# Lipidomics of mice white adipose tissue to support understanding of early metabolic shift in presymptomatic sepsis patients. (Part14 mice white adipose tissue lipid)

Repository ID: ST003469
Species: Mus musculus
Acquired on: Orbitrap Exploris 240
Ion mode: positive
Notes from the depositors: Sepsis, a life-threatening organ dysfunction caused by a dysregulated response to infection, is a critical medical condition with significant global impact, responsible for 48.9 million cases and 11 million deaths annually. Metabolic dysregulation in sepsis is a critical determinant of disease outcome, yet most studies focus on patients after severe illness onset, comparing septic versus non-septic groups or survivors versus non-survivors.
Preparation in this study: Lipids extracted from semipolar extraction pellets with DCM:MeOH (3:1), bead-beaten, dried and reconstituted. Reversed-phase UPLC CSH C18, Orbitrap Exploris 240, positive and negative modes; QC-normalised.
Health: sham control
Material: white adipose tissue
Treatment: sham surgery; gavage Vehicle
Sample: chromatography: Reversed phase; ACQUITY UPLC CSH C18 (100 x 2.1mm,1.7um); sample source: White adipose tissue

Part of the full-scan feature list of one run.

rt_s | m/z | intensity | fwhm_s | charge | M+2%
383 | 836.199 | 3.3e7 | 7 | 1 | 65
383 | 912.197 | 1.1e7 | 6 | 1 | 71
384 | 782.569 | 1.2e7 | 7 | 1 | 14
384 | 754.562 | 1.0e7 | 6 | 1 | -
384 | 698.499 | 8.5e6 | 7 | 1 | 14
390 | 626.216 | 3.8e7 | 9 | 1 | 41
391 | 760.201 | 8.2e6 | 7 | 1 | 52
395 | 707.169 | 1.5e7 | 10 | 1 | 50
395 | 744.260 | 1.5e7 | 10 | 1 | -
395 | 724.143 | 8.0e6 | 10 | - | -
395 | 725.142 | 7.3e6 | 10 | 1 | 24
395 | 702.213 | 6.3e8 | 6 | 1 | 52
395 | 595.137 | 1.2e8 | 6 | 1 | 39
395 | 685.187 | 3.1e7 | 6 | 1 | 55
395 | 651.145 | 1.2e7 | 6 | 1 | 44
395 | 728.230 | 9.4e6 | 8 | 1 | -
395 | 202.078 | 8.5e6 | 8 | 1 | -
395 | 579.106 | 8.2e6 | 6 | 1 | 39
396 | 667.177 | 6.0e7 | 6 | 1 | 48
396 | 563.074 | 1.1e7 | 6 | 1 | 39
397 | 723.143 | 1.3e7 | 10 | - | -
399 | 730.245 | 5.4e7 | 8 | 1 | 52
400 | 912.197 | 1.1e7 | 24 | 1 | 70
406 | 703.575 | 1.3e7 | 9 | 1 | 10
408 | 836.199 | 8.0e6 | 7 | 1 | 67
433 | 744.260 | 8.8e8 | 7 | 1 | 53
433 | 772.292 | 2.5e7 | 8 | 1 | 53
433 | 667.177 | 1.3e7 | 7 | 1 | 47
433 | 202.078 | 9.7e6 | 7 | 1 | -
433 | 800.322 | 7.6e6 | 7 | 1 | 54
435 | 760.201 | 1.3e7 | 7 | 1 | 57
435 | 536.165 | 2.4e7 | 7 | 1 | 32
444 | 782.569 | 1.4e7 | 9 | 1 | 14
454 | 760.201 | 2.0e8 | 7 | 1 | 59
454 | 816.263 | 1.9e7 | 7 | 1 | 59
454 | 852.230 | 1.0e8 | 7 | 1 | 65
454 | 908.293 | 2.0e7 | 8 | 1 | 71
454 | 894.277 | 1.4e7 | 9 | 1 | 67
454 | 817.193 | 1.4e7 | 7 | - | -
454 | 818.194 | 1.2e7 | 7 | 1 | 42
454 | 857.185 | 1.1e7 | 8 | 1 | 66
454 | 873.160 | 7.8e6 | 9 | 1 | 71
454 | 686.219 | 7.3e6 | 9 | 1 | 52
455 | 880.261 | 3.4e7 | 8 | 1 | 67
455 | 836.199 | 1.2e7 | 8 | 1 | 63
462 | 776.232 | 1.2e8 | 8 | 1 | 59
462 | 669.156 | 1.5e7 | 8 | 1 | 47
462 | 781.187 | 8.7e6 | 9 | 1 | 61
462 | 797.162 | 7.8e6 | 9 | 1 | 64
462 | 758.569 | 1.2e8 | 9 | 1 | 12
462 | 741.195 | 7.4e7 | 8 | 1 | 56
462 | 804.264 | 3.4e7 | 8 | 1 | 60
464 | 819.280 | 8.3e6 | 9 | 1 | 36
472 | 728.266 | 8.7e6 | 7 | - | -
473 | 700.234 | 2.1e8 | 8 | 1 | 53
475 | 784.585 | 2.9e7 | 13 | 1 | 13
475 | 852.230 | 9.2e6 | 8 | 1 | 68
476 | 430.380 | 1.4e7 | 7 | 1 | 4
476 | 429.373 | 1.3e7 | 7 | - | -
483 | 952.301 | 7.2e7 | 10 | 1 | 76
484 | 924.366 | 9.9e6 | 4 | - | -
484 | 815.214 | 9.6e6 | 9 | 1 | 61
484 | 932.271 | 9.1e6 | 10 | 1 | -
486 | 945.199 | 1.6e7 | 8 | 1 | 80
486 | 925.392 | 1.5e7 | 10 | 1 | 48
486 | 925.368 | 1.1e7 | 11 | 1 | 40
486 | 299.062 | 9.3e6 | 10 | 1 | 27
486 | 268.978 | 7.7e6 | 10 | - | -
486 | 951.281 | 6.8e6 | 10 | - | -
486 | 924.271 | 2.6e9 | 10 | 1 | 77
486 | 980.333 | 6.3e7 | 10 | 1 | 82
486 | 202.078 | 3.2e7 | 10 | 1 | -
486 | 966.317 | 1.9e7 | 11 | 1 | -
486 | 925.149 | 1.7e7 | 10 | 1 | 52
486 | 889.231 | 1.5e7 | 9 | 1 | 89
486 | 355.070 | 1.5e7 | 9 | 1 | 27
486 | 925.173 | 1.5e7 | 8 | 1 | 53
486 | 203.086 | 7.5e6 | 10 | - | -
487 | 743.174 | 1.3e7 | 9 | - | -
487 | 359.029 | 1.0e7 | 10 | - | -
487 | 371.101 | 7.3e6 | 8 | - | -
488 | 745.174 | 8.2e6 | 9 | 1 | 26
488 | 850.251 | 3.0e7 | 10 | - | -
489 | 851.252 | 2.7e7 | 9 | - | -
489 | 744.175 | 9.6e6 | 10 | - | -
492 | 908.293 | 4.7e7 | 9 | 1 | -
492 | 911.292 | 1.8e7 | 9 | 1 | 24
494 | 910.293 | 3.3e7 | 9 | - | -
494 | 817.192 | 1.4e7 | 8 | 1 | 69
495 | 852.230 | 1.0e8 | 8 | 1 | 68
495 | 753.613 | 6.3e7 | 8 | 1 | 11
495 | 894.278 | 1.5e7 | 8 | 1 | 60
495 | 857.185 | 1.4e7 | 8 | 1 | 68
495 | 873.160 | 1.0e7 | 8 | 1 | 68
495 | 880.262 | 2.6e7 | 8 | 1 | 63
498 | 716.523 | 9.3e6 | 8 | 1 | 12
501 | 776.232 | 1.7e7 | 10 | 1 | 59
503 | 910.218 | 1.1e7 | 8 | 1 | 79
505 | 700.234 | 2.0e7 | 8 | 1 | 45
511 | 638.270 | 1.4e7 | 8 | 1 | 37
514 | 742.538 | 9.5e6 | 10 | 1 | 12
524 | 954.154 | 1.2e7 | 9 | 1 | 83
527 | 700.234 | 1.4e7 | 14 | 1 | 46
540 | 1104.170 | 1.8e7 | 12 | 1 | 107
541 | 632.525 | 1.2e7 | 8 | 1 | 10
547 | 891.212 | 7.7e6 | 8 | 1 | 74
549 | 1044.204 | 9.9e6 | 14 | 1 | 95
558 | 734.570 | 1.1e7 | 12 | 1 | 11
572 | 1104.170 | 7.6e6 | 11 | 1 | 101
574 | 874.342 | 8.1e6 | 9 | 1 | 65
575 | 818.279 | 6.0e8 | 9 | 1 | 63
576 | 926.251 | 1.5e7 | 12 | 1 | 80
576 | 202.078 | 8.8e6 | 9 | 1 | -
577 | 610.184 | 4.8e7 | 8 | 1 | 38
578 | 846.311 | 2.8e7 | 7 | 1 | 64
578 | 760.585 | 2.0e7 | 13 | 1 | 12
578 | 955.282 | 8.0e6 | 3 | 1 | 45
578 | 954.282 | 7.7e6 | 6 | - | -
588 | 1104.170 | 9.5e6 | 10 | 1 | 101
593 | 810.601 | 1.6e7 | 11 | 1 | 15
593 | 950.249 | 9.3e6 | 10 | 1 | -
593 | 786.601 | 7.2e6 | 12 | 1 | 14
593 | 834.220 | 7.5e7 | 9 | 1 | 69
593 | 899.184 | 1.3e7 | 9 | - | -
595 | 894.187 | 1.5e8 | 10 | 1 | 78
595 | 936.234 | 1.1e7 | 10 | 1 | 74
595 | 890.283 | 8.1e6 | 9 | 1 | 66
595 | 952.249 | 7.2e6 | 10 | - | -
595 | 915.116 | 6.7e6 | 10 | - | -
597 | 922.218 | 2.6e7 | 10 | 1 | 69
613 | 984.237 | 4.7e7 | 10 | 1 | 83
614 | 1012.268 | 1.5e7 | 12 | 1 | 83
617 | 786.601 | 1.2e8 | 11 | 1 | 14
620 | 1072.234 | 7.3e6 | 8 | 1 | 96
622 | 1044.204 | 4.5e7 | 10 | 1 | 95
622 | 613.480 | 1.1e7 | 7 | 1 | 9
622 | 1100.266 | 9.3e6 | 10 | 1 | 96
623 | 608.525 | 2.5e7 | 9 | 1 | 10
627 | 774.253 | 1.1e8 | 8 | 1 | 59
628 | 862.251 | 1.3e7 | 8 | 1 | 66
631 | 834.220 | 1.9e8 | 10 | 1 | 68
632 | 817.193 | 2.2e7 | 10 | 1 | 57
632 | 1000.178 | 9.4e6 | 11 | 1 | -
632 | 964.251 | 8.4e6 | 8 | - | -
632 | 998.182 | 8.3e6 | 9 | - | -
633 | 963.252 | 7.8e6 | 12 | - | -
634 | 299.062 | 7.3e6 | 12 | 1 | 16
634 | 202.078 | 2.6e7 | 12 | 1 | -
634 | 999.426 | 1.1e7 | 12 | 1 | 49
634 | 268.978 | 7.1e6 | 9 | - | -
635 | 998.289 | 1.7e9 | 12 | 1 | 88
635 | 1056.351 | 5.3e7 | 13 | - | -
635 | 1058.350 | 1.9e7 | 13 | - | -
635 | 1019.218 | 1.1e7 | 11 | 1 | 97
636 | 999.153 | 1.2e7 | 11 | 1 | 56
636 | 359.029 | 8.6e6 | 12 | 1 | 29
636 | 1026.320 | 5.8e7 | 12 | 1 | 85
636 | 355.070 | 1.1e7 | 11 | - | -
636 | 999.180 | 1.0e7 | 10 | - | -
636 | 965.250 | 8.4e6 | 10 | - | -
637 | 663.454 | 1.7e7 | 10 | 1 | 13
637 | 768.554 | 1.1e7 | 10 | 1 | -
638 | 1054.351 | 5.7e7 | 12 | 1 | -
638 | 1057.351 | 3.4e7 | 12 | - | -
638 | 1040.334 | 1.6e7 | 12 | 1 | 88
638 | 1059.350 | 9.1e6 | 12 | 1 | -
638 | 680.480 | 1.2e7 | 10 | 1 | 16
638 | 1043.337 | 7.8e6 | 12 | - | -
640 | 736.543 | 7.3e7 | 10 | 1 | 15
648 | 984.237 | 3.9e7 | 10 | 1 | 90
659 | 834.220 | 2.5e7 | 10 | 1 | 66
660 | 634.541 | 1.0e8 | 9 | 1 | 10
660 | 639.496 | 3.2e7 | 10 | 1 | 10
661 | 655.470 | 1.9e7 | 10 | 1 | 13
661 | 676.588 | 6.9e6 | 9 | 1 | 11
662 | 662.572 | 1.1e7 | 10 | 1 | 12
664 | 744.554 | 8.2e6 | 11 | - | -
676 | 1044.204 | 2.0e7 | 26 | 1 | 94
690 | 834.220 | 8.5e7 | 10 | 1 | 68
691 | 712.289 | 1.3e7 | 10 | 1 | 47
713 | 1044.204 | 1.4e7 | 17 | 1 | 94
733 | 984.237 | 2.8e7 | 12 | 1 | 87
733 | 1012.268 | 8.9e6 | 10 | 1 | 81
735 | 908.239 | 9.0e6 | 12 | 1 | 75
738 | 1044.204 | 1.4e7 | 13 | 1 | 99
742 | 684.203 | 4.2e7 | 11 | 1 | 50
757 | 922.329 | 1.0e7 | 11 | - | -
757 | 668.263 | 7.4e6 | 11 | 1 | 41
758 | 892.299 | 4.0e8 | 12 | 1 | 73
759 | 948.361 | 8.9e6 | 12 | 1 | 72
759 | 920.329 | 1.4e7 | 11 | 1 | -
763 | 788.616 | 7.7e6 | 17 | 1 | 15
765 | 908.238 | 3.4e7 | 12 | 1 | -
774 | 1040.299 | 1.4e7 | 13 | 1 | 90
774 | 818.279 | 7.4e6 | 12 | 1 | 60
774 | 741.195 | 6.8e6 | 11 | 1 | 57
785 | 984.237 | 7.6e7 | 8 | 1 | 87
785 | 1012.267 | 1.1e7 | 8 | 1 | 89
787 | 1048.201 | 7.7e6 | 6 | - | -
787 | 1045.204 | 2.2e7 | 7 | - | -
788 | 908.239 | 8.8e6 | 5 | 1 | 81
788 | 1100.266 | 8.0e6 | 7 | 1 | -
789 | 615.496 | 4.5e7 | 4 | 1 | 9
789 | 631.470 | 1.3e7 | 4 | 1 | -
789 | 1208.003 | 9.0e6 | 3 | 1 | 34
790 | 610.541 | 1.3e8 | 3 | 1 | 9
790 | 774.253 | 9.6e7 | 3 | 1 | 59
790 | 667.177 | 3.3e7 | 3 | 1 | 48
790 | 757.227 | 2.3e7 | 3 | 1 | 64
790 | 760.225 | 6.8e6 | 3 | 1 | 17
792 | 1129.371 | 9.3e7 | 5 | 1 | 60
792 | 1128.370 | 8.1e7 | 6 | - | -
792 | 1114.351 | 2.0e7 | 6 | 1 | 89
792 | 355.070 | 1.1e7 | 5 | - | -
792 | 359.028 | 1.1e7 | 5 | 1 | -
792 | 1037.273 | 9.3e6 | 5 | - | -
792 | 268.978 | 7.4e6 | 5 | - | -
792 | 1073.112 | 7.1e6 | 4 | - | -
793 | 1072.308 | 2.9e9 | 4 | 1 | 101
793 | 1100.337 | 6.5e7 | 4 | 1 | 97
793 | 202.078 | 4.2e7 | 5 | 1 | -
793 | 1093.236 | 2.4e7 | 4 | 1 | 89
793 | 1073.156 | 2.1e7 | 4 | 1 | 65
793 | 1073.460 | 2.0e7 | 5 | - | -
793 | 1073.187 | 1.4e7 | 4 | - | -
793 | 1038.269 | 1.3e7 | 4 | 1 | -
793 | 1075.458 | 1.2e7 | 5 | - | -
793 | 299.062 | 1.2e7 | 4 | 1 | 17
793 | 1099.322 | 1.1e7 | 4 | - | -
793 | 203.086 | 1.1e7 | 5 | - | -
793 | 1075.184 | 1.0e7 | 4 | - | -
793 | 1113.333 | 8.8e6 | 5 | - | -
793 | 1075.428 | 7.0e6 | 5 | - | -
795 | 986.236 | 7.3e7 | 8 | - | -
795 | 1040.300 | 4.2e7 | 4 | 1 | 79
795 | 988.235 | 2.6e7 | 8 | 1 | 21
795 | 967.211 | 1.7e7 | 4 | 1 | 107
795 | 1012.267 | 7.3e6 | 9 | 1 | 86
795 | 848.272 | 1.8e8 | 4 | 1 | 69
795 | 1058.255 | 1.7e7 | 4 | 1 | 88
796 | 636.556 | 2.6e8 | 4 | 1 | 10
796 | 641.512 | 7.2e7 | 4 | 1 | 9
796 | 1260.035 | 1.3e7 | 4 | 1 | 46
796 | 664.588 | 9.2e6 | 3 | 1 | -
796 | 601.518 | 7.7e6 | 4 | 1 | -
797 | 657.486 | 1.7e7 | 5 | 1 | 17
799 | 774.253 | 1.5e7 | 4 | 1 | 55
799 | 1297.344 | 7.7e6 | 4 | 1 | 87
799 | 984.237 | 7.9e7 | 8 | 1 | -
799 | 987.236 | 4.2e7 | 8 | - | -
800 | 536.613 | 7.1e6 | 4 | 1 | -
804 | 1100.267 | 3.0e7 | 5 | 1 | 99
804 | 908.239 | 2.9e7 | 4 | 1 | 72
804 | 1044.204 | 5.7e7 | 5 | 1 | 93
804 | 1072.234 | 1.0e7 | 6 | - | -
804 | 1198.218 | 7.4e6 | 21 | - | -
805 | 1134.254 | 4.2e7 | 6 | 1 | 106
805 | 1191.317 | 1.5e7 | 6 | 1 | 65
805 | 1190.316 | 1.2e7 | 10 | - | -
806 | 758.222 | 1.3e7 | 3 | 1 | 55
806 | 1194.221 | 1.5e7 | 21 | 1 | -
806 | 1073.235 | 1.1e7 | 5 | 1 | -
807 | 744.206 | 1.5e7 | 4 | 1 | 58
807 | 1251.284 | 7.6e6 | 31 | - | -
808 | 924.270 | 2.5e7 | 3 | 1 | 77
811 | 984.237 | 1.9e8 | 4 | 1 | 85
811 | 786.308 | 4.9e7 | 3 | 1 | 53
811 | 1040.298 | 4.6e7 | 4 | 1 | 84
811 | 1012.267 | 2.0e7 | 4 | 1 | 80
811 | 1026.284 | 1.5e7 | 5 | 1 | 88
811 | 967.213 | 1.0e7 | 4 | 1 | 92
811 | 991.185 | 9.4e6 | 5 | 1 | 41
811 | 990.188 | 9.2e6 | 5 | - | -
813 | 862.287 | 8.0e6 | 3 | 1 | 68
813 | 924.270 | 1.4e8 | 3 | 1 | 80
813 | 952.301 | 1.0e7 | 4 | 1 | 74
813 | 817.193 | 8.7e6 | 3 | 1 | 68
813 | 1250.283 | 7.2e6 | 23 | - | -
815 | 1008.361 | 7.7e6 | 3 | 1 | 84
815 | 966.317 | 9.8e8 | 3 | 1 | 83
815 | 1022.380 | 2.9e7 | 3 | 1 | 89
815 | 994.349 | 1.4e7 | 3 | 1 | 75
816 | 982.257 | 5.7e7 | 4 | 1 | -
816 | 1038.320 | 1.5e7 | 3 | 1 | -
816 | 892.298 | 1.0e7 | 4 | 1 | 63
817 | 1167.255 | 1.8e7 | 3 | 1 | -
817 | 355.070 | 1.2e7 | 4 | 1 | -
817 | 359.029 | 1.1e7 | 5 | 1 | -
817 | 1148.460 | 1.0e7 | 4 | - | -
817 | 203.086 | 8.8e6 | 5 | - | -
817 | 299.062 | 7.2e6 | 6 | 1 | -
818 | 1146.327 | 2.4e9 | 4 | 1 | 110
818 | 1202.389 | 1.1e8 | 4 | 1 | -
818 | 202.078 | 4.3e7 | 5 | 1 | -
818 | 1174.356 | 2.9e7 | 4 | - | -
818 | 1169.254 | 2.5e7 | 3 | 1 | 44
818 | 1188.367 | 2.0e7 | 4 | 1 | 84
818 | 1148.158 | 1.9e7 | 4 | 1 | 40
818 | 1148.191 | 1.8e7 | 4 | 1 | -
818 | 1147.159 | 1.6e7 | 3 | - | -
818 | 1147.496 | 1.5e7 | 4 | 1 | 64
818 | 1147.196 | 1.5e7 | 3 | - | -
818 | 1111.293 | 1.0e7 | 3 | 1 | 80
818 | 1173.340 | 8.1e6 | 3 | - | -
819 | 1175.357 | 3.6e7 | 4 | 1 | 60
819 | 813.684 | 1.4e7 | 5 | 1 | 14
820 | 925.271 | 3.7e7 | 4 | 1 | 50
820 | 1252.282 | 9.8e6 | 8 | 1 | -
821 | 758.222 | 8.8e7 | 3 | 1 | 59
821 | 1134.255 | 4.4e7 | 5 | 1 | 101
821 | 924.270 | 3.8e7 | 4 | - | -
821 | 1191.314 | 3.0e7 | 4 | 1 | 73
821 | 1190.311 | 2.4e7 | 4 | - | -
821 | 787.669 | 1.6e7 | 5 | 1 | -
821 | 814.284 | 1.1e7 | 3 | 1 | 66
821 | 678.567 | 6.8e6 | 6 | 1 | 16
822 | 591.496 | 1.2e7 | 4 | 1 | 7
822 | 1132.273 | 1.2e7 | 3 | 1 | -
822 | 684.239 | 1.1e7 | 3 | 1 | 50
823 | 742.281 | 2.6e7 | 3 | 1 | 52
823 | 1386.193 | 1.4e7 | 5 | 1 | -
823 | 1442.256 | 7.5e6 | 5 | 1 | -
824 | 617.512 | 2.2e7 | 3 | 1 | 10
825 | 922.291 | 1.7e8 | 3 | 1 | 81
825 | 612.556 | 3.6e7 | 3 | 1 | 9
825 | 1352.206 | 2.4e7 | 3 | 1 | -
825 | 1296.144 | 2.0e7 | 3 | 1 | -
826 | 704.583 | 2.1e7 | 5 | 1 | 14
827 | 980.333 | 1.3e7 | 4 | 1 | 77
827 | 952.301 | 9.0e6 | 6 | 1 | 74
828 | 926.269 | 9.3e7 | 3 | 1 | 30
828 | 889.233 | 8.4e6 | 4 | 1 | 79
828 | 638.572 | 5.2e7 | 4 | 1 | 10
828 | 643.527 | 2.0e7 | 4 | 1 | 10
829 | 1058.256 | 1.1e7 | 5 | 1 | 92
831 | 1086.160 | 1.4e7 | 3 | 1 | 104
832 | 1176.210 | 6.6e7 | 5 | 1 | -
832 | 1236.177 | 6.6e7 | 7 | 1 | -
832 | 1074.288 | 3.2e7 | 3 | 1 | 91
832 | 1292.239 | 3.2e7 | 4 | 1 | -
832 | 1233.273 | 3.2e7 | 5 | 1 | 70
832 | 1232.273 | 2.5e7 | 5 | - | -
832 | 1264.206 | 1.2e7 | 3 | 1 | 91
832 | 1204.239 | 7.8e6 | 5 | 1 | 99
834 | 1026.193 | 1.1e8 | 3 | 1 | 94
834 | 664.588 | 9.1e6 | 3 | 1 | 16
834 | 1082.255 | 8.2e6 | 3 | 1 | 91
836 | 1248.374 | 2.4e7 | 5 | 1 | -
836 | 1221.490 | 9.9e6 | 4 | 1 | -
836 | 1187.306 | 8.7e6 | 5 | 1 | 58
836 | 1133.349 | 7.9e6 | 5 | - | -
837 | 1220.346 | 1.7e9 | 4 | 1 | -
837 | 1277.408 | 1.4e8 | 4 | 1 | 72
837 | 1276.408 | 1.1e8 | 4 | - | -
837 | 1241.274 | 1.5e7 | 3 | 1 | 103
837 | 1262.386 | 1.5e7 | 5 | 1 | 107
837 | 1221.162 | 1.4e7 | 3 | 1 | -
837 | 203.086 | 9.1e6 | 5 | - | -
837 | 359.028 | 6.9e6 | 6 | 1 | 26
837 | 202.078 | 3.9e7 | 5 | 1 | -
837 | 1221.199 | 1.3e7 | 3 | 1 | -
837 | 1117.242 | 9.6e6 | 4 | 1 | 67
837 | 1116.244 | 8.5e6 | 4 | - | -
837 | 1174.304 | 7.0e6 | 4 | 1 | 72
838 | 1135.255 | 1.9e7 | 5 | 1 | 66
838 | 1190.315 | 1.6e7 | 5 | 1 | 103
839 | 801.684 | 8.6e6 | 5 | 1 | -
839 | 1040.336 | 7.2e8 | 3 | 1 | 94
839 | 1294.238 | 2.6e7 | 3 | 1 | 47
839 | 1096.399 | 2.4e7 | 3 | 1 | 109
839 | 1237.177 | 2.1e7 | 3 | 1 | 78
839 | 1292.239 | 1.9e7 | 3 | 1 | -
839 | 1236.176 | 1.6e7 | 3 | - | -
839 | 1068.366 | 8.1e6 | 4 | 1 | 95
840 | 818.225 | 8.5e6 | 3 | 1 | 66
841 | 1057.277 | 4.1e7 | 4 | 1 | 65
841 | 1056.276 | 3.9e7 | 4 | - | -
841 | 1114.342 | 1.2e7 | 4 | 1 | 54
841 | 1112.339 | 9.4e6 | 3 | 1 | -
841 | 860.326 | 4.4e7 | 3 | 1 | 63
843 | 1176.210 | 1.9e8 | 4 | 1 | -
843 | 1232.272 | 4.9e7 | 4 | 1 | -
843 | 1204.239 | 1.1e7 | 4 | 1 | 74
843 | 1219.257 | 9.8e6 | 5 | 1 | 75
843 | 1074.287 | 3.6e7 | 5 | 1 | 93
843 | 1130.350 | 1.6e7 | 5 | 1 | -
843 | 1218.256 | 7.8e6 | 4 | - | -
848 | 1116.243 | 1.4e8 | 3 | 1 | 106
848 | 1172.306 | 2.7e7 | 3 | 1 | -
848 | 736.543 | 2.1e7 | 35 | 1 | 15
848 | 1144.273 | 8.5e6 | 3 | 1 | 99
848 | 1159.290 | 7.2e6 | 3 | 1 | 70
849 | 996.310 | 1.0e8 | 3 | 1 | 90
849 | 1326.228 | 2.3e7 | 8 | 1 | -
849 | 1206.300 | 1.3e7 | 3 | 1 | -
850 | 1176.210 | 1.0e8 | 4 | 1 | -
850 | 680.583 | 3.5e7 | 3 | 1 | 12
850 | 1232.272 | 3.4e7 | 4 | 1 | -
850 | 1269.259 | 1.8e7 | 6 | - | -
850 | 685.538 | 9.8e6 | 3 | 1 | 11
